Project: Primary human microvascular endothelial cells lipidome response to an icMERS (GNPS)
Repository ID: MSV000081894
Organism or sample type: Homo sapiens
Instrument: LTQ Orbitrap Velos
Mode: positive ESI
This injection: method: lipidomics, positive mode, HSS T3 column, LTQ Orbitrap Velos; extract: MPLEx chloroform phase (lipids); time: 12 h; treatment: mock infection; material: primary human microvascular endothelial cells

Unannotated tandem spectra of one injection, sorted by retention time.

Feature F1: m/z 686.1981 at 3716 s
| m/z | rel. int. |
|---|---|
| 149.0442 | 52 |
| 221.0835 | 64 |
| 225.0423 | 40 |
| 285.0084 | 23 |
| 341.0164 | 91 |
| 342.0169 | 51 |
| 343.0140 | 100 |
| 355.0685 | 47 |
| 356.0689 | 30 |
| 357.0662 | 57 |
| 359.0269 | 63 |
| 360.0275 | 36 |
| 361.0247 | 68 |
| 431.0855 | 39 |

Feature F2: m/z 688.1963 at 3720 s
| m/z | rel. int. |
|---|---|
| 149.0442 | 40 |
| 221.0836 | 44 |
| 223.0798 | 36 |
| 255.2308 | 39 |
| 283.2621 | 72 |
| 311.2931 | 42 |
| 341.0159 | 34 |
| 342.0166 | 42 |
| 343.0138 | 100 |
| 344.0146 | 44 |
| 345.0121 | 44 |
| 357.0663 | 66 |
| 361.0245 | 65 |
| 431.0845 | 40 |

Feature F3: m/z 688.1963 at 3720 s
| m/z | rel. int. |
|---|---|
| 255.2454 | 25 |
| 283.3071 | 46 |
| 311.3365 | 35 |
| 343.0731 | 16 |
| 357.1342 | 23 |
| 358.0886 | 11 |
| 359.0754 | 11 |
| 429.0942 | 16 |
| 430.0993 | 25 |
| 431.1462 | 100 |
| 432.1194 | 57 |
| 433.1164 | 100 |
| 670.9426 | 12 |
| 671.6840 | 44 |

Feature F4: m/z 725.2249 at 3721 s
| m/z | rel. int. |
|---|---|
| 351.4332 | 16 |
| 361.3434 | 22 |
| 362.3808 | 12 |
| 364.3430 | 100 |
| 365.2888 | 36 |
| 425.3411 | 19 |
| 451.4872 | 13 |
| 577.6269 | 23 |
| 578.6215 | 16 |
| 666.6966 | 14 |
| 669.6850 | 33 |
| 706.6589 | 19 |
| 707.7097 | 61 |
| 708.4875 | 32 |

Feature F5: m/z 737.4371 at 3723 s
| m/z | rel. int. |
|---|---|
| 184.1306 | 9 |
| 321.9922 | 20 |
| 323.0632 | 12 |
| 324.0059 | 27 |
| 361.4133 | 31 |
| 363.4153 | 24 |
| 379.3969 | 100 |
| 380.4631 | 51 |
| 381.4012 | 68 |
| 591.6641 | 9 |
| 613.7717 | 15 |
| 718.3749 | 11 |
| 719.7634 | 41 |
| 720.4866 | 100 |

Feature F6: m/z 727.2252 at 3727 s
| m/z | rel. int. |
|---|---|
| 309.1777 | 19 |
| 363.3127 | 17 |
| 364.3385 | 57 |
| 388.3343 | 31 |
| 419.2819 | 25 |
| 454.4426 | 16 |
| 475.3902 | 53 |
| 586.6546 | 22 |
| 615.7548 | 17 |
| 669.5865 | 23 |
| 670.5562 | 23 |
| 671.5200 | 22 |
| 708.7501 | 38 |
| 709.7324 | 100 |

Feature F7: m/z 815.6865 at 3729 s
| m/z | rel. int. |
|---|---|
| 184.0517 | 100 |
| 185.0775 | 27 |
| 186.0501 | 10 |
| 629.7726 | 2 |
| 630.6201 | 24 |
| 797.7673 | 30 |

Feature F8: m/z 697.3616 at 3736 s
| m/z | rel. int. |
|---|---|
| 305.3807 | 16 |
| 311.3036 | 50 |
| 312.2501 | 14 |
| 323.2910 | 100 |
| 340.1773 | 34 |
| 566.7043 | 15 |
| 585.5591 | 5 |
| 638.7910 | 7 |
| 639.7460 | 13 |
| 640.6656 | 5 |
| 641.5417 | 47 |
| 678.7105 | 26 |
| 679.8513 | 93 |
| 680.5541 | 65 |

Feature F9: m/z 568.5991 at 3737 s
| m/z | rel. int. |
|---|---|
| 267.2720 | 11 |
| 268.2851 | 11 |
| 269.3173 | 2 |
| 272.3155 | 2 |
| 282.3169 | 3 |
| 296.3382 | 1 |
| 300.3320 | 100 |
| 301.3344 | 10 |
| 356.4373 | 2 |
| 549.6037 | 4 |
| 550.6118 | 10 |
| 551.5957 | 3 |

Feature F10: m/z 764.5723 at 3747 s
| m/z | rel. int. |
|---|---|
| 184.0502 | 18 |
| 185.1027 | 4 |
| 255.2234 | 7 |
| 256.2505 | 6 |
| 294.3427 | 4 |
| 465.4731 | 8 |
| 467.3821 | 55 |
| 491.3752 | 100 |
| 493.4078 | 6 |
| 575.5046 | 44 |
| 579.5732 | 24 |
| 729.6578 | 11 |
| 746.8831 | 6 |
| 747.7029 | 15 |

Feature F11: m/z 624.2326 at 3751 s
| m/z | rel. int. |
|---|---|
| 147.0649 | 12 |
| 149.0441 | 34 |
| 167.0547 | 4 |
| 207.0314 | 22 |
| 209.0104 | 4 |
| 221.0834 | 100 |
| 225.0419 | 54 |
| 239.0939 | 30 |
| 281.0499 | 29 |
| 295.1017 | 35 |
| 299.0605 | 18 |
| 313.1131 | 4 |
| 355.0687 | 8 |
| 369.1202 | 11 |

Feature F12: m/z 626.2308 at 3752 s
| m/z | rel. int. |
|---|---|
| 147.0648 | 18 |
| 149.0441 | 66 |
| 207.0315 | 27 |
| 221.0833 | 100 |
| 222.0836 | 29 |
| 223.0797 | 40 |
| 225.0419 | 79 |
| 226.0422 | 23 |
| 227.0381 | 31 |
| 239.0939 | 30 |
| 281.0496 | 29 |
| 283.0471 | 20 |
| 299.0602 | 15 |
| 301.0575 | 14 |

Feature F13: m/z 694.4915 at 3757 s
| m/z | rel. int. |
|---|---|
| 307.3660 | 11 |
| 309.2953 | 27 |
| 311.2723 | 14 |
| 323.2984 | 13 |
| 356.3225 | 17 |
| 620.6470 | 15 |
| 634.6674 | 22 |
| 636.6801 | 19 |
| 638.4684 | 11 |
| 658.9479 | 17 |
| 659.7011 | 24 |
| 675.6860 | 12 |
| 676.7086 | 83 |
| 677.6055 | 100 |

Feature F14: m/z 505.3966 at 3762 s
| m/z | rel. int. |
|---|---|
| 123.0937 | 10 |
| 125.1121 | 7 |
| 127.1417 | 5 |
| 151.0901 | 21 |
| 207.2390 | 5 |
| 263.2883 | 6 |
| 379.4197 | 9 |
| 403.4611 | 5 |
| 407.4502 | 5 |
| 445.5370 | 5 |
| 469.5599 | 11 |
| 486.6860 | 11 |
| 487.5211 | 100 |
| 488.5820 | 9 |

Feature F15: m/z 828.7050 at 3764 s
| m/z | rel. int. |
|---|---|
| 184.0318 | 100 |
| 185.0494 | 15 |
| 186.0927 | 2 |
| 643.6637 | 4 |
| 686.7621 | 2 |
| 687.7229 | 16 |
| 785.6665 | 6 |
| 809.9575 | 1 |
| 810.8230 | 26 |

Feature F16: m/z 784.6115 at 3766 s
| m/z | rel. int. |
|---|---|
| 95.0849 | 5 |
| 97.1005 | 2 |
| 109.1006 | 4 |
| 121.1008 | 2 |
| 184.0727 | 65 |
| 294.3141 | 4 |
| 295.3177 | 4 |
| 391.3192 | 52 |
| 392.3225 | 100 |
| 393.3255 | 66 |
| 394.2975 | 9 |
| 420.3543 | 4 |
| 421.3577 | 4 |
| 643.6002 | 28 |

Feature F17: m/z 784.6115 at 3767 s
| m/z | rel. int. |
|---|---|
| 184.0795 | 5 |
| 295.3482 | 2 |
| 364.2789 | 2 |
| 365.2916 | 3 |
| 391.3990 | 17 |
| 392.3476 | 88 |
| 393.2994 | 98 |
| 394.2619 | 40 |
| 420.3129 | 2 |
| 421.3434 | 3 |
| 643.6264 | 100 |
| 725.5562 | 3 |
| 765.6735 | 6 |
| 766.6608 | 26 |

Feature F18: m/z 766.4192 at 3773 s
| m/z | rel. int. |
|---|---|
| 184.0979 | 27 |
| 294.3010 | 61 |
| 295.3135 | 48 |
| 340.3613 | 23 |
| 482.4897 | 21 |
| 579.5541 | 18 |
| 581.4849 | 25 |
| 586.7083 | 22 |
| 625.4759 | 100 |
| 641.6709 | 20 |
| 710.5764 | 26 |
| 723.6912 | 41 |
| 748.7776 | 39 |
| 749.6605 | 47 |

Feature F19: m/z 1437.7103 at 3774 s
| m/z | rel. int. |
|---|---|
| 487.4530 | 23 |
| 740.6159 | 30 |
| 826.1409 | 47 |
| 826.8679 | 100 |
| 839.8444 | 24 |
| 868.7318 | 44 |
| 937.6464 | 24 |
| 1072.9004 | 38 |
| 1156.0684 | 27 |
| 1274.7683 | 47 |
| 1296.2041 | 28 |
| 1382.5641 | 33 |
| 1395.1819 | 28 |
| 1419.7786 | 59 |

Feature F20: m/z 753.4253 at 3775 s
| m/z | rel. int. |
|---|---|
| 361.3832 | 24 |
| 362.3282 | 28 |
| 364.3319 | 60 |
| 365.3430 | 25 |
| 390.3913 | 27 |
| 392.3357 | 100 |
| 393.3864 | 62 |
| 453.3950 | 21 |
| 612.6293 | 45 |
| 696.7828 | 31 |
| 697.7346 | 28 |
| 734.7437 | 36 |
| 735.7358 | 97 |
| 736.6069 | 25 |

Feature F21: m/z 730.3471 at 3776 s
| m/z | rel. int. |
|---|---|
| 137.8226 | 4 |
| 147.0680 | 4 |
| 148.1596 | 4 |
| 184.0721 | 22 |
| 200.0302 | 4 |
| 230.8866 | 5 |
| 339.2884 | 22 |
| 367.3188 | 23 |
| 381.4464 | 5 |
| 392.2888 | 5 |
| 402.9661 | 5 |
| 656.3262 | 4 |
| 673.1119 | 5 |
| 730.3490 | 100 |

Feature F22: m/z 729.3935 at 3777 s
| m/z | rel. int. |
|---|---|
| 341.0508 | 7 |
| 341.9727 | 7 |
| 342.9320 | 11 |
| 351.4250 | 25 |
| 353.3870 | 100 |
| 355.4157 | 12 |
| 548.5952 | 6 |
| 640.6893 | 7 |
| 658.1487 | 7 |
| 669.7250 | 6 |
| 671.4655 | 7 |
| 710.6164 | 10 |
| 711.7049 | 39 |
| 712.5292 | 65 |

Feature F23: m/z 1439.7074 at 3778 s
| m/z | rel. int. |
|---|---|
| 719.5736 | 21 |
| 794.3722 | 15 |
| 801.7439 | 28 |
| 826.6471 | 46 |
| 827.8030 | 100 |
| 1041.4319 | 19 |
| 1099.3138 | 19 |
| 1107.3706 | 20 |
| 1282.2325 | 38 |
| 1291.8750 | 21 |
| 1345.9470 | 19 |
| 1378.8781 | 20 |
| 1420.9813 | 27 |
| 1422.3693 | 44 |

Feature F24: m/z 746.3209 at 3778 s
| m/z | rel. int. |
|---|---|
| 184.0858 | 57 |
| 354.3687 | 1 |
| 364.3344 | 3 |
| 365.2759 | 3 |
| 378.3948 | 4 |
| 379.4119 | 2 |
| 393.4558 | 3 |
| 406.4490 | 2 |
| 407.4849 | 3 |
| 433.3643 | 1 |
| 604.5953 | 4 |
| 605.6465 | 100 |
| 727.7990 | 10 |
| 728.7767 | 7 |

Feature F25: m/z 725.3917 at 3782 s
| m/z | rel. int. |
|---|---|
| 153.1414 | 1 |
| 249.2917 | 2 |
| 251.3047 | 1 |
| 333.3835 | 23 |
| 340.0026 | 23 |
| 349.9568 | 2 |
| 351.3733 | 100 |
| 706.3359 | 3 |
| 707.2509 | 6 |
| 708.3390 | 62 |

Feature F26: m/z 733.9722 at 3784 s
| m/z | rel. int. |
|---|---|
| 184.0236 | 100 |
| 185.0810 | 4 |
| 365.4385 | 1 |
| 592.5670 | 9 |
| 645.6792 | 3 |
| 659.7438 | 2 |
| 669.6996 | 1 |
| 673.7491 | 3 |
| 675.7560 | 6 |
| 677.5343 | 2 |
| 687.7786 | 3 |
| 697.7465 | 3 |
| 715.6860 | 13 |
| 716.6339 | 6 |

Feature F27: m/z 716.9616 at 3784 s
| m/z | rel. int. |
|---|---|
| 184.1142 | 21 |
| 378.3988 | 10 |
| 575.6630 | 15 |
| 587.6269 | 13 |
| 609.5530 | 14 |
| 628.6617 | 13 |
| 629.7625 | 10 |
| 656.8777 | 23 |
| 657.8521 | 15 |
| 660.5435 | 15 |
| 661.5875 | 33 |
| 680.7496 | 15 |
| 698.7647 | 93 |
| 699.7773 | 100 |

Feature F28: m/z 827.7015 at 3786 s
| m/z | rel. int. |
|---|---|
| 184.0740 | 100 |
| 185.0480 | 4 |
| 685.8007 | 3 |
| 686.6646 | 30 |
| 809.8099 | 20 |

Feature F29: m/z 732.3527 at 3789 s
| m/z | rel. int. |
|---|---|
| 104.9703 | 1 |
| 184.0725 | 47 |
| 242.1924 | 1 |
| 251.2025 | 1 |
| 268.1526 | 1 |
| 436.2478 | 1 |
| 475.3380 | 2 |
| 497.1295 | 1 |
| 573.4765 | 1 |
| 599.6726 | 1 |
| 732.3514 | 100 |

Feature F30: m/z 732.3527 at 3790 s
| m/z | rel. int. |
|---|---|
| 184.0710 | 100 |
| 475.4694 | 4 |
| 476.4543 | 3 |
| 573.4343 | 5 |
| 574.4380 | 3 |
| 591.7449 | 2 |
| 671.9831 | 4 |
| 672.7655 | 4 |
| 675.6905 | 4 |
| 676.6409 | 3 |
| 686.0636 | 2 |
| 713.9121 | 12 |
| 714.8315 | 11 |
| 723.5882 | 3 |

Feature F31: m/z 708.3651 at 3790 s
| m/z | rel. int. |
|---|---|
| 91.0574 | 4 |
| 184.0727 | 100 |
| 185.0759 | 22 |
| 212.0518 | 4 |
| 255.1212 | 6 |
| 339.3241 | 26 |
| 351.2899 | 4 |
| 352.2949 | 7 |
| 483.5114 | 4 |
| 495.2646 | 5 |
| 551.3270 | 36 |
| 593.7198 | 4 |
| 607.3892 | 48 |
| 663.4497 | 22 |

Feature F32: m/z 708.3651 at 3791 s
| m/z | rel. int. |
|---|---|
| 184.1076 | 16 |
| 184.9846 | 4 |
| 333.3976 | 3 |
| 535.6874 | 4 |
| 607.5511 | 5 |
| 631.7939 | 3 |
| 645.8510 | 3 |
| 651.6948 | 5 |
| 652.5870 | 6 |
| 663.4856 | 100 |
| 673.5550 | 14 |
| 689.7596 | 10 |
| 690.7145 | 27 |
| 691.7476 | 22 |

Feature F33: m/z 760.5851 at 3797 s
| m/z | rel. int. |
|---|---|
| 184.0716 | 100 |
| 283.2433 | 23 |
| 311.3643 | 25 |
| 365.2847 | 1 |
| 522.5275 | 1 |
| 575.5812 | 2 |
| 605.6470 | 1 |
| 606.6536 | 2 |
| 619.7203 | 10 |
| 700.8365 | 1 |
| 724.8340 | 1 |
| 741.8082 | 3 |
| 742.7888 | 9 |
| 743.8262 | 2 |

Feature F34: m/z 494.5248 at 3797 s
| m/z | rel. int. |
|---|---|
| 228.2308 | 1 |
| 242.2470 | 2 |
| 256.2617 | 1 |
| 270.2769 | 1 |
| 284.2934 | 1 |
| 340.3554 | 1 |
| 396.4173 | 1 |
| 494.5180 | 100 |

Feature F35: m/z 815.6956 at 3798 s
| m/z | rel. int. |
|---|---|
| 184.0585 | 100 |
| 185.0359 | 12 |
| 186.0575 | 3 |
| 629.6578 | 4 |
| 630.6010 | 36 |
| 673.7677 | 1 |
| 674.7480 | 18 |
| 691.6810 | 2 |
| 717.6467 | 1 |
| 727.6969 | 1 |
| 756.0955 | 3 |
| 757.8140 | 1 |
| 769.8816 | 1 |
| 797.7512 | 23 |

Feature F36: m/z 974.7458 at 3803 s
| m/z | rel. int. |
|---|---|
| 297.2838 | 5 |
| 309.3217 | 13 |
| 310.2850 | 5 |
| 603.5852 | 4 |
| 614.4707 | 5 |
| 632.6690 | 68 |
| 650.7033 | 8 |
| 794.6099 | 6 |
| 812.5526 | 4 |
| 911.8337 | 4 |
| 914.8912 | 7 |
| 936.9313 | 7 |
| 956.7736 | 100 |
| 957.6004 | 6 |

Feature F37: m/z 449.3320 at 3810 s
| m/z | rel. int. |
|---|---|
| 125.1391 | 4 |
| 137.1645 | 3 |
| 141.1259 | 28 |
| 142.1400 | 21 |
| 151.1491 | 3 |
| 165.1815 | 3 |
| 289.2325 | 10 |
| 290.1621 | 27 |
| 291.2299 | 29 |
| 308.2898 | 8 |
| 309.3391 | 7 |
| 311.3797 | 3 |
| 365.3885 | 3 |
| 431.4794 | 100 |

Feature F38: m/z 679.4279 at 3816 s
| m/z | rel. int. |
|---|---|
| 114.0794 | 13 |
| 151.8793 | 16 |
| 184.0717 | 17 |
| 266.8766 | 13 |
| 280.2639 | 16 |
| 281.7006 | 13 |
| 322.8785 | 12 |
| 455.1781 | 64 |
| 511.2408 | 100 |
| 549.3220 | 17 |
| 571.0377 | 14 |
| 619.6586 | 19 |
| 622.4030 | 21 |
| 623.4106 | 80 |

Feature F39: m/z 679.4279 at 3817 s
| m/z | rel. int. |
|---|---|
| 511.2120 | 2 |
| 567.2974 | 28 |
| 619.6294 | 1 |
| 621.5480 | 1 |
| 623.3361 | 100 |
| 624.3672 | 2 |
| 660.7053 | 3 |
| 661.6736 | 12 |
| 662.5994 | 4 |

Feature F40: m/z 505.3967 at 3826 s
| m/z | rel. int. |
|---|---|
| 109.1413 | 7 |
| 125.1576 | 5 |
| 151.1494 | 10 |
| 193.2294 | 15 |
| 277.3064 | 6 |
| 351.3288 | 8 |
| 361.2180 | 5 |
| 379.4438 | 11 |
| 403.4830 | 6 |
| 421.4380 | 7 |
| 449.4481 | 8 |
| 469.5589 | 12 |
| 487.4672 | 100 |
| 488.4900 | 13 |

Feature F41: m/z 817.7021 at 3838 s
| m/z | rel. int. |
|---|---|
| 184.0942 | 100 |
| 185.0396 | 27 |
| 186.0718 | 8 |
| 632.5931 | 4 |
| 759.7377 | 1 |
| 798.9376 | 1 |
| 799.8104 | 30 |

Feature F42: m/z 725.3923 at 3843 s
| m/z | rel. int. |
|---|---|
| 165.1279 | 2 |
| 333.3323 | 28 |
| 340.0081 | 23 |
| 351.3576 | 100 |
| 364.3121 | 5 |
| 365.2935 | 6 |
| 452.6551 | 2 |
| 508.5754 | 4 |
| 509.6632 | 2 |
| 538.5516 | 7 |
| 669.6131 | 10 |
| 705.8458 | 3 |
| 706.8024 | 28 |
| 708.1827 | 86 |

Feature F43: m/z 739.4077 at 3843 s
| m/z | rel. int. |
|---|---|
| 337.3840 | 3 |
| 340.0272 | 25 |
| 347.3627 | 31 |
| 365.3477 | 100 |
| 593.6325 | 4 |
| 606.5944 | 4 |
| 608.7847 | 3 |
| 614.6840 | 4 |
| 615.7892 | 5 |
| 619.6805 | 3 |
| 641.7444 | 2 |
| 683.6718 | 3 |
| 720.9605 | 8 |
| 722.3405 | 64 |

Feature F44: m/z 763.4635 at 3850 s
| m/z | rel. int. |
|---|---|
| 184.0629 | 23 |
| 185.0574 | 2 |
| 322.0070 | 22 |
| 389.4460 | 41 |
| 406.3660 | 3 |
| 407.4616 | 100 |
| 578.5708 | 7 |
| 620.6931 | 3 |
| 621.6730 | 5 |
| 622.6793 | 10 |
| 665.7112 | 2 |
| 744.7604 | 3 |
| 746.2865 | 36 |
| 746.9160 | 2 |

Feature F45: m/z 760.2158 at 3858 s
| m/z | rel. int. |
|---|---|
| 149.0443 | 15 |
| 184.0726 | 100 |
| 221.0836 | 13 |
| 281.0500 | 26 |
| 282.0503 | 9 |
| 283.0473 | 12 |
| 299.0605 | 17 |
| 341.0161 | 12 |
| 343.0139 | 9 |
| 355.0686 | 11 |
| 357.0663 | 9 |
| 359.0271 | 9 |
| 415.0350 | 10 |
| 417.0335 | 15 |

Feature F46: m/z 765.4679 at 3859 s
| m/z | rel. int. |
|---|---|
| 321.9717 | 18 |
| 323.0529 | 15 |
| 323.9623 | 19 |
| 389.4345 | 43 |
| 390.4196 | 21 |
| 391.4112 | 33 |
| 407.4070 | 100 |
| 408.4446 | 55 |
| 409.4280 | 76 |
| 580.5883 | 16 |
| 619.7097 | 13 |
| 746.8239 | 15 |
| 747.8238 | 28 |
| 748.4879 | 57 |

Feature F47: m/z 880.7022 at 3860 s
| m/z | rel. int. |
|---|---|
| 184.0306 | 100 |
| 185.0397 | 24 |
| 186.0428 | 8 |
| 592.6488 | 2 |
| 593.5998 | 2 |
| 594.5898 | 1 |
| 739.6832 | 7 |
| 821.7543 | 3 |
| 837.6349 | 2 |
| 861.8799 | 1 |
| 862.8635 | 4 |

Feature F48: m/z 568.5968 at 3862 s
| m/z | rel. int. |
|---|---|
| 267.3055 | 91 |
| 268.2884 | 100 |
| 269.2863 | 14 |
| 282.3411 | 4 |
| 296.3414 | 25 |
| 300.3650 | 23 |
| 301.3701 | 17 |
| 312.3710 | 26 |
| 522.5977 | 7 |
| 549.6393 | 10 |
| 550.6599 | 36 |
| 551.6028 | 13 |

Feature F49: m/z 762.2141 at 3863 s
| m/z | rel. int. |
|---|---|
| 149.0440 | 11 |
| 151.0408 | 5 |
| 184.0725 | 100 |
| 185.0762 | 10 |
| 221.0832 | 7 |
| 281.0498 | 11 |
| 282.0502 | 6 |
| 283.0471 | 12 |
| 299.0608 | 6 |
| 301.0576 | 9 |
| 343.0133 | 10 |
| 357.0650 | 6 |
| 361.0249 | 5 |
| 417.0327 | 9 |

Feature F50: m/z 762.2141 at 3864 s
| m/z | rel. int. |
|---|---|
| 184.0703 | 85 |
| 280.9967 | 57 |
| 282.0312 | 45 |
| 283.0639 | 90 |
| 284.1187 | 24 |
| 431.0702 | 55 |
| 432.0747 | 28 |
| 433.1843 | 45 |
| 504.1245 | 26 |
| 505.1257 | 92 |
| 506.1220 | 58 |
| 507.1066 | 100 |
| 620.6455 | 69 |
| 621.6173 | 47 |

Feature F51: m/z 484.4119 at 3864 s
| m/z | rel. int. |
|---|---|
| 232.1687 | 13 |
| 356.3876 | 2 |
| 465.5231 | 1 |
| 484.4126 | 100 |

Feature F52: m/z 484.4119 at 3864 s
| m/z | rel. int. |
|---|---|
| 232.1999 | 100 |
| 233.1859 | 35 |
| 356.4378 | 90 |
| 466.5405 | 24 |
| 467.4644 | 21 |

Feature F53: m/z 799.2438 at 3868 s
| m/z | rel. int. |
|---|---|
| 184.0979 | 61 |
| 185.1491 | 5 |
| 378.4363 | 4 |
| 615.7486 | 11 |
| 617.7436 | 4 |
| 643.7582 | 7 |
| 657.7306 | 59 |
| 658.7112 | 39 |
| 739.7038 | 100 |
| 740.7405 | 35 |
| 741.8477 | 9 |
| 763.7578 | 4 |
| 780.8436 | 18 |
| 781.8486 | 47 |

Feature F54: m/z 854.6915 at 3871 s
| m/z | rel. int. |
|---|---|
| 184.0637 | 100 |
| 185.0267 | 7 |
| 186.0364 | 2 |
| 616.6379 | 1 |
| 669.6103 | 2 |
| 671.7296 | 1 |
| 713.7539 | 28 |
| 767.7816 | 1 |
| 794.7602 | 1 |
| 795.7488 | 7 |
| 836.0513 | 1 |
| 836.8887 | 4 |
| 837.6927 | 2 |

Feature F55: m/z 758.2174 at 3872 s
| m/z | rel. int. |
|---|---|
| 147.0650 | 21 |
| 149.0442 | 55 |
| 221.0835 | 47 |
| 225.0421 | 26 |
| 239.0941 | 14 |
| 281.0500 | 100 |
| 285.0084 | 12 |
| 299.0605 | 69 |
| 341.0162 | 69 |
| 344.9754 | 13 |
| 355.0686 | 45 |
| 359.0270 | 49 |
| 415.0351 | 58 |
| 429.0866 | 17 |

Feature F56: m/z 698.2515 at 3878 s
| m/z | rel. int. |
|---|---|
| 147.0651 | 17 |
| 149.0443 | 46 |
| 167.0548 | 5 |
| 207.0317 | 22 |
| 209.0108 | 4 |
| 221.0836 | 100 |
| 225.0422 | 56 |
| 239.0941 | 33 |
| 281.0501 | 41 |
| 295.1020 | 34 |
| 299.0606 | 28 |
| 313.1125 | 3 |
| 355.0684 | 8 |
| 369.1205 | 14 |

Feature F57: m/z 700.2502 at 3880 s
| m/z | rel. int. |
|---|---|
| 147.0650 | 18 |
| 149.0442 | 56 |
| 207.0314 | 22 |
| 221.0834 | 100 |
| 222.0838 | 26 |
| 223.0799 | 33 |
| 225.0420 | 61 |
| 226.0424 | 17 |
| 227.0384 | 22 |
| 239.0940 | 32 |
| 281.0498 | 33 |
| 283.0472 | 18 |
| 295.1017 | 24 |
| 299.0603 | 21 |

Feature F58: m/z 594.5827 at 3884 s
| m/z | rel. int. |
|---|---|
| 239.2361 | 6 |
| 267.2671 | 13 |
| 282.2783 | 1 |
| 295.2984 | 12 |
| 310.3090 | 100 |
| 311.2918 | 4 |
| 323.3294 | 7 |
| 328.3197 | 29 |
| 576.6064 | 2 |

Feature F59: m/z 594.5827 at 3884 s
| m/z | rel. int. |
|---|---|
| 267.3240 | 4 |
| 295.3600 | 5 |
| 310.3881 | 100 |
| 323.3895 | 3 |
| 328.3651 | 34 |
| 576.6677 | 3 |

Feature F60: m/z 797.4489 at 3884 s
| m/z | rel. int. |
|---|---|
| 95.0849 | 1 |
| 98.9829 | 1 |
| 104.1065 | 2 |
| 109.1008 | 1 |
| 123.0790 | 1 |
| 124.9991 | 8 |
| 184.0725 | 100 |
| 185.0767 | 4 |
| 252.2678 | 2 |
| 264.2673 | 16 |
| 265.2705 | 13 |
| 266.2741 | 4 |
| 282.2796 | 1 |
| 423.4145 | 1 |

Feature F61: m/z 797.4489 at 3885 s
| m/z | rel. int. |
|---|---|
| 184.0663 | 12 |
| 264.2522 | 3 |
| 265.3174 | 3 |
| 423.4414 | 55 |
| 614.6879 | 3 |
| 615.7136 | 4 |
| 616.6891 | 8 |
| 617.7698 | 2 |
| 634.7523 | 3 |
| 656.6165 | 6 |
| 737.6655 | 2 |
| 738.6396 | 6 |
| 778.9363 | 7 |
| 780.3987 | 100 |

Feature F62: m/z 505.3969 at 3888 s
| m/z | rel. int. |
|---|---|
| 123.1277 | 8 |
| 137.1371 | 5 |
| 139.1002 | 6 |
| 151.1487 | 15 |
| 218.2523 | 7 |
| 253.2910 | 5 |
| 281.2274 | 7 |
| 283.2957 | 32 |
| 295.3682 | 6 |
| 393.3125 | 5 |
| 421.5165 | 9 |
| 449.5138 | 7 |
| 487.5579 | 100 |
| 488.4501 | 17 |

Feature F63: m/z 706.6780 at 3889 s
| m/z | rel. int. |
|---|---|
| 184.0803 | 76 |
| 409.3253 | 26 |
| 565.5834 | 11 |
| 579.4077 | 33 |
| 580.4452 | 82 |
| 581.5174 | 10 |
| 601.6928 | 32 |
| 630.7199 | 48 |
| 643.6702 | 9 |
| 646.6585 | 11 |
| 648.6774 | 100 |
| 671.6789 | 19 |
| 688.8074 | 94 |
| 689.6825 | 80 |

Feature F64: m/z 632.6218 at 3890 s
| m/z | rel. int. |
|---|---|
| 264.3302 | 45 |
| 265.2878 | 44 |
| 266.2588 | 9 |
| 282.3466 | 6 |
| 283.3327 | 6 |
| 366.4250 | 2 |
| 367.4121 | 3 |
| 408.3935 | 1 |
| 409.4262 | 2 |
| 601.6765 | 14 |
| 602.6822 | 10 |
| 613.6588 | 100 |
| 614.6162 | 71 |
| 615.4628 | 1 |

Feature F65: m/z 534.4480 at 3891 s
| m/z | rel. int. |
|---|---|
| 155.0968 | 5 |
| 268.3108 | 100 |
| 270.3361 | 40 |
| 296.3338 | 5 |
| 436.4566 | 10 |
| 476.4933 | 10 |
| 492.5622 | 7 |
| 498.5636 | 8 |
| 515.6782 | 6 |
| 516.5618 | 62 |
| 517.5480 | 12 |

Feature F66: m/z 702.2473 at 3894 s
| m/z | rel. int. |
|---|---|
| 221.0941 | 20 |
| 222.0538 | 16 |
| 223.0638 | 26 |
| 295.0527 | 20 |
| 296.1499 | 17 |
| 297.1141 | 30 |
| 299.1978 | 10 |
| 364.3757 | 10 |
| 370.1674 | 12 |
| 371.1066 | 33 |
| 372.1313 | 17 |
| 373.1712 | 17 |
| 683.7275 | 33 |
| 685.0340 | 100 |

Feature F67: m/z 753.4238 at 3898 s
| m/z | rel. int. |
|---|---|
| 265.2769 | 1 |
| 339.9683 | 20 |
| 378.2584 | 2 |
| 379.3629 | 100 |
| 392.3658 | 1 |
| 697.5474 | 4 |
| 735.0870 | 3 |
| 736.3002 | 43 |

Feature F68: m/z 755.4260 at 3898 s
| m/z | rel. int. |
|---|---|
| 340.0508 | 16 |
| 341.0221 | 11 |
| 342.0692 | 19 |
| 361.3903 | 34 |
| 379.3831 | 100 |
| 380.4082 | 55 |
| 381.3880 | 67 |
| 453.5496 | 4 |
| 481.4983 | 4 |
| 580.5956 | 3 |
| 698.6777 | 8 |
| 699.6946 | 6 |
| 736.9367 | 8 |
| 738.2686 | 97 |

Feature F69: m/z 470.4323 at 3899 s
| m/z | rel. int. |
|---|---|
| 338.4190 | 100 |
| 452.5197 | 11 |

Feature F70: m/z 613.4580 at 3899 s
| m/z | rel. int. |
|---|---|
| 264.2675 | 45 |
| 265.2708 | 12 |
| 333.1470 | 6 |
| 389.2095 | 31 |
| 427.2606 | 3 |
| 445.2718 | 100 |
| 483.3235 | 7 |
| 485.3032 | 3 |
| 496.5436 | 14 |
| 500.3267 | 29 |
| 501.3343 | 50 |
| 539.3860 | 11 |
| 557.3970 | 24 |
| 613.4667 | 2 |

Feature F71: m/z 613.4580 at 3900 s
| m/z | rel. int. |
|---|---|
| 264.3102 | 16 |
| 265.3258 | 4 |
| 445.3372 | 4 |
| 500.7330 | 3 |
| 501.4357 | 25 |
| 539.4722 | 2 |
| 550.6831 | 4 |
| 557.4385 | 100 |
| 558.1731 | 3 |
| 594.7337 | 2 |
| 595.6863 | 3 |

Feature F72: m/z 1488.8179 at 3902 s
| m/z | rel. int. |
|---|---|
| 695.6744 | 30 |
| 844.7313 | 35 |
| 851.5065 | 56 |
| 863.6542 | 18 |
| 872.4990 | 8 |
| 901.7811 | 23 |
| 916.3610 | 11 |
| 979.6761 | 10 |
| 1128.9318 | 57 |
| 1381.3353 | 12 |
| 1428.2838 | 26 |
| 1453.1382 | 23 |
| 1471.4351 | 100 |
| 1480.3016 | 75 |

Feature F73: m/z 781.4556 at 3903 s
| m/z | rel. int. |
|---|---|
| 389.3306 | 3 |
| 390.3058 | 4 |
| 392.2953 | 10 |
| 393.3317 | 5 |
| 420.2523 | 2 |
| 508.5184 | 2 |
| 639.6702 | 46 |
| 640.6957 | 100 |
| 656.7812 | 4 |
| 725.7572 | 2 |
| 737.7391 | 2 |
| 762.8442 | 4 |
| 763.7831 | 12 |
| 764.6634 | 6 |

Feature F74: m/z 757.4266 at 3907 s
| m/z | rel. int. |
|---|---|
| 341.3983 | 6 |
| 342.0653 | 22 |
| 343.1346 | 8 |
| 380.3956 | 68 |
| 381.4280 | 100 |
| 382.4668 | 12 |
| 383.4394 | 19 |
| 616.7019 | 9 |
| 626.9328 | 5 |
| 697.9140 | 13 |
| 699.6904 | 5 |
| 738.8538 | 11 |
| 739.8152 | 49 |
| 740.4435 | 95 |

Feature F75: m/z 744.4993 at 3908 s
| m/z | rel. int. |
|---|---|
| 109.1010 | 6 |
| 140.8175 | 3 |
| 144.9731 | 3 |
| 149.1215 | 4 |
| 184.0725 | 100 |
| 238.0460 | 4 |
| 514.7131 | 4 |
| 598.7800 | 4 |
| 603.5295 | 26 |
| 669.8205 | 4 |

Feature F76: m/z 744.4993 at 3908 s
| m/z | rel. int. |
|---|---|
| 184.0857 | 17 |
| 364.4481 | 2 |
| 367.3863 | 3 |
| 473.5267 | 4 |
| 488.8911 | 2 |
| 492.4583 | 4 |
| 603.6323 | 100 |
| 684.7617 | 6 |
| 686.8423 | 5 |
| 707.8366 | 2 |
| 708.9024 | 7 |
| 725.8291 | 11 |
| 726.7964 | 47 |
| 727.8318 | 7 |

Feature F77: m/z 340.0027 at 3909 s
| m/z | rel. int. |
|---|---|
| 104.0775 | 20 |
| 124.0211 | 4 |
| 131.0604 | 9 |
| 197.0517 | 6 |
| 217.0208 | 2 |
| 218.9872 | 13 |
| 263.0840 | 28 |
| 276.0238 | 100 |
| 322.2946 | 11 |
| 323.3000 | 4 |

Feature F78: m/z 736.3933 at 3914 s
| m/z | rel. int. |
|---|---|
| 139.0729 | 3 |
| 153.0487 | 2 |
| 184.0727 | 100 |
| 185.0762 | 26 |
| 186.0765 | 13 |
| 255.1552 | 10 |
| 303.2224 | 3 |
| 389.8258 | 2 |
| 419.2997 | 2 |
| 450.0441 | 2 |
| 650.1208 | 2 |
| 660.0580 | 2 |
| 704.6561 | 3 |

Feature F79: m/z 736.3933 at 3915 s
| m/z | rel. int. |
|---|---|
| 184.1636 | 49 |
| 185.0719 | 19 |
| 255.1331 | 14 |
| 367.4417 | 22 |
| 551.6938 | 20 |
| 595.7134 | 10 |
| 675.8459 | 10 |
| 676.7827 | 11 |
| 678.7446 | 10 |
| 700.9159 | 13 |
| 701.7961 | 60 |
| 717.8797 | 28 |
| 718.8533 | 100 |
| 719.6832 | 54 |

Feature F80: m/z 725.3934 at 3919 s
| m/z | rel. int. |
|---|---|
| 333.3580 | 13 |
| 339.8846 | 12 |
| 351.3041 | 44 |
| 361.3484 | 5 |
| 362.3193 | 4 |
| 364.2617 | 20 |
| 365.3216 | 12 |
| 459.2592 | 4 |
| 539.2737 | 5 |
| 613.5053 | 8 |
| 669.4998 | 100 |
| 706.7375 | 9 |
| 707.7470 | 52 |
| 708.5511 | 20 |

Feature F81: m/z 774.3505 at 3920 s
| m/z | rel. int. |
|---|---|
| 184.0886 | 43 |
| 185.0828 | 3 |
| 378.3736 | 4 |
| 390.2654 | 4 |
| 392.3078 | 4 |
| 393.3386 | 4 |
| 500.2805 | 4 |
| 589.5383 | 3 |
| 619.6642 | 3 |
| 632.7438 | 9 |
| 633.6887 | 100 |
| 713.7461 | 6 |
| 755.7963 | 24 |
| 756.7903 | 14 |

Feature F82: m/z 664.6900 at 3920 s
| m/z | rel. int. |
|---|---|
| 109.1005 | 3 |
| 184.0730 | 4 |
| 395.2621 | 5 |
| 439.2016 | 4 |
| 440.2021 | 4 |
| 495.2636 | 31 |
| 496.2664 | 67 |
| 551.3263 | 22 |
| 552.3293 | 100 |
| 607.3895 | 7 |
| 608.3921 | 56 |
| 629.5338 | 5 |
| 646.6835 | 100 |
| 647.5441 | 11 |

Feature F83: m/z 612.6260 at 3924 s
| m/z | rel. int. |
|---|---|
| 137.1684 | 1 |
| 262.3016 | 100 |
| 355.0714 | 3 |
| 357.2703 | 4 |
| 368.4376 | 6 |
| 505.5863 | 3 |
| 524.7432 | 2 |
| 529.7236 | 2 |
| 547.6224 | 3 |
| 559.7453 | 2 |
| 577.6749 | 2 |
| 593.6864 | 2 |
| 594.6459 | 9 |
| 595.5768 | 8 |

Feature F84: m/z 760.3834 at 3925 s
| m/z | rel. int. |
|---|---|
| 184.0094 | 100 |
| 280.9991 | 3 |
| 364.2473 | 2 |
| 369.3727 | 4 |
| 392.2522 | 14 |
| 393.2429 | 2 |
| 448.4092 | 4 |
| 503.0461 | 2 |
| 504.1247 | 2 |
| 505.1731 | 4 |
| 619.5857 | 21 |
| 741.8408 | 13 |
| 742.7686 | 12 |
| 743.7384 | 2 |

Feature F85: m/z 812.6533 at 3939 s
| m/z | rel. int. |
|---|---|
| 95.0849 | 4 |
| 109.1006 | 4 |
| 184.0726 | 52 |
| 207.9973 | 8 |
| 313.2727 | 5 |
| 339.2878 | 100 |
| 340.2911 | 4 |
| 367.3194 | 8 |
| 376.3921 | 8 |
| 395.3502 | 9 |
| 421.3660 | 6 |
| 423.3812 | 13 |
| 474.3687 | 18 |
| 812.6586 | 4 |

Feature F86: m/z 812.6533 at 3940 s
| m/z | rel. int. |
|---|---|
| 184.0796 | 2 |
| 339.3227 | 12 |
| 390.2970 | 10 |
| 392.2910 | 5 |
| 418.3285 | 7 |
| 421.3888 | 2 |
| 423.4211 | 3 |
| 446.3563 | 8 |
| 474.3669 | 100 |
| 475.0268 | 2 |
| 500.3957 | 4 |
| 627.5823 | 3 |
| 671.7007 | 12 |
| 794.7318 | 17 |

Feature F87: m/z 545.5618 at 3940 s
| m/z | rel. int. |
|---|---|
| 95.0847 | 54 |
| 97.0641 | 28 |
| 97.1004 | 32 |
| 107.0848 | 40 |
| 109.1004 | 96 |
| 111.1161 | 29 |
| 121.1004 | 60 |
| 123.1162 | 100 |
| 125.0955 | 37 |
| 135.1162 | 27 |
| 137.1319 | 45 |
| 149.1317 | 56 |
| 167.1422 | 37 |
| 191.1785 | 27 |

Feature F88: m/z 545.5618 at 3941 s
| m/z | rel. int. |
|---|---|
| 123.1661 | 6 |
| 137.1199 | 3 |
| 149.0980 | 5 |
| 151.1697 | 3 |
| 163.1945 | 3 |
| 167.1277 | 16 |
| 177.2048 | 5 |
| 191.1670 | 16 |
| 233.1504 | 6 |
| 487.5234 | 8 |
| 489.5237 | 4 |
| 509.5897 | 3 |
| 527.5616 | 100 |
| 528.5106 | 23 |

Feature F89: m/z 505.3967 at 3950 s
| m/z | rel. int. |
|---|---|
| 165.1774 | 12 |
| 179.1839 | 9 |
| 195.1785 | 3 |
| 225.2769 | 3 |
| 253.2968 | 4 |
| 267.3344 | 4 |
| 307.3448 | 4 |
| 407.3913 | 5 |
| 421.7423 | 6 |
| 435.5067 | 5 |
| 449.5223 | 5 |
| 469.6523 | 2 |
| 487.5473 | 100 |
| 488.5823 | 11 |

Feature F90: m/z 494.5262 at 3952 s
| m/z | rel. int. |
|---|---|
| 439.1441 | 74 |
| 476.4230 | 100 |

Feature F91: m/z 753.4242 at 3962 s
| m/z | rel. int. |
|---|---|
| 221.2466 | 1 |
| 277.3399 | 2 |
| 339.9752 | 21 |
| 361.3611 | 27 |
| 378.4119 | 4 |
| 379.4093 | 100 |
| 392.3350 | 3 |
| 393.4644 | 2 |
| 679.6544 | 2 |
| 696.6158 | 2 |
| 697.7267 | 5 |
| 734.1833 | 2 |
| 735.1661 | 5 |
| 736.2879 | 49 |
